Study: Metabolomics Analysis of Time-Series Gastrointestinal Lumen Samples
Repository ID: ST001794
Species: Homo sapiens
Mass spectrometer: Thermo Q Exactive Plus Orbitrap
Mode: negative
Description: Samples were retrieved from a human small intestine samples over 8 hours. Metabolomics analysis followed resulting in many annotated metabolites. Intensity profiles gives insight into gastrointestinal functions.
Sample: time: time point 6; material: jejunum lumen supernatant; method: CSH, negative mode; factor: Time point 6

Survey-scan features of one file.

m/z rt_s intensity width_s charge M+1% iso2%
144.9728 40 2.3e5 24 - - -
118.9677 40 1.0e5 2 - - -
237.8699 40 9.2e4 2 - - -
433.2155 41 2.2e5 2 - - -
148.1114 41 1.6e5 5 - - -
207.1375 41 1.1e5 2 - - -
212.0449 41 1.1e5 3 - - -
116.9707 41 1.6e5 12 - - -
312.8967 41 9.5e4 3 - - -
374.8928 42 2.2e5 7 - - -
215.0808 42 7.6e4 8 - - -
309.1728 42 4.4e5 2 - - -
212.0547 42 3.2e5 17 - - -
212.0957 42 1.7e5 15 - - -
116.0237 42 1.1e5 2 - - -
323.1671 42 9.3e4 4 - - -
329.2106 43 4.9e5 2 - - -
135.0342 43 2.0e5 5 - - -
485.1318 43 5.9e5 3 1 21 -
393.1698 43 3.6e5 4 - - -
156.9957 44 1.6e5 16 - - -
212.1101 44 6.6e4 5 - - -
139.0052 45 2.5e5 4 - - -
529.2996 45 2.4e5 2 - - -
236.9149 45 1.8e5 3 - - -
336.9626 45 1.2e5 3 - - -
183.0109 45 1.5e5 3 - - -
283.2629 45 9.9e4 5 - - -
269.2111 45 6.0e5 3 - - -
317.2106 45 5.6e5 2 - - -
271.2265 45 5.1e5 2 - - -
185.1531 45 1.4e5 2 - - -
319.2263 45 1.3e5 3 - - -
377.2709 46 2.5e5 8 - - -
212.0489 46 1.6e5 2 - - -
368.2453 46 1.3e5 5 - - -
204.9399 46 1.2e5 7 - - -
428.8714 46 1.1e5 2 - - -
172.9520 46 6.5e4 4 - - -
139.0383 46 2.3e5 3 - - -
238.9103 46 1.0e5 6 - - -
209.9329 47 1.5e5 15 - - -
316.9220 47 1.0e5 3 - - -
287.9099 47 1.0e5 2 - - -
289.0705 47 9.6e4 4 - - -
364.8877 47 9.6e4 3 - - -
141.0183 47 7.8e4 13 - - -
434.9303 47 7.5e4 2 - - -
214.0647 48 1.4e5 7 - - -
312.8968 48 9.0e4 5 - - -
299.0047 48 1.2e5 3 - - -
234.8705 49 8.8e4 11 - - -
178.9435 49 1.3e5 9 - - -
211.2259 50 1.6e5 2 - - -
203.9439 50 1.2e5 3 - - -
140.9995 50 6.1e5 7 - - -
137.0258 50 2.2e5 17 - - -
213.0224 50 1.3e5 2 - - -
474.8518 50 8.6e4 5 - - -
254.9596 52 2.6e5 51 - - -
123.9003 52 2.0e5 15 - - -
213.0192 52 1.3e5 21 - - -
407.1854 52 8.5e4 4 - - -
292.8901 52 2.8e5 53 - - -
142.0393 52 8.3e4 9 - - -
123.9702 53 9.8e4 4 - - -
135.0341 54 2.0e5 15 - - -
499.1475 54 8.4e4 3 - - -
137.0258 54 2.8e5 7 - - -
124.9666 54 2.8e5 62 - - -
133.0124 54 9.4e4 7 - - -
236.9700 54 9.2e4 5 - - -
571.2866 55 5.2e5 4 1 30 -
114.9345 55 2.4e5 2 - - -
358.9446 55 1.1e5 2 - - -
260.9154 55 9.1e4 6 - - -
226.0896 55 7.8e4 7 - - -
526.3124 56 1.9e5 4 - - -
576.3288 56 1.2e5 2 - - -
194.9045 56 1.2e5 5 - - -
215.0812 56 1.0e5 2 - - -
142.9772 56 4.9e5 81 - - -
211.2255 56 2.0e5 3 - - -
209.9331 56 1.8e5 4 - - -
212.0479 56 1.5e5 8 - - -
295.2265 57 1.8e5 7 - - -
412.8944 57 8.9e4 3 - - -
140.9994 58 6.2e5 5 - - -
199.1690 58 2.5e5 6 - - -
118.9678 58 1.1e5 7 - - -
137.0257 59 2.5e5 1 - - -
114.9346 59 2.1e5 16 - - -
200.9484 59 2.0e5 42 - - -
271.1692 59 1.2e5 3 - - -
352.9275 59 1.0e5 4 - - -
336.9083 59 1.0e5 10 - - -
235.9519 59 8.0e4 6 - - -
597.3024 59 2.1e5 4 - - -
220.0186 59 1.2e5 3 - - -
116.0237 59 9.1e4 2 - - -
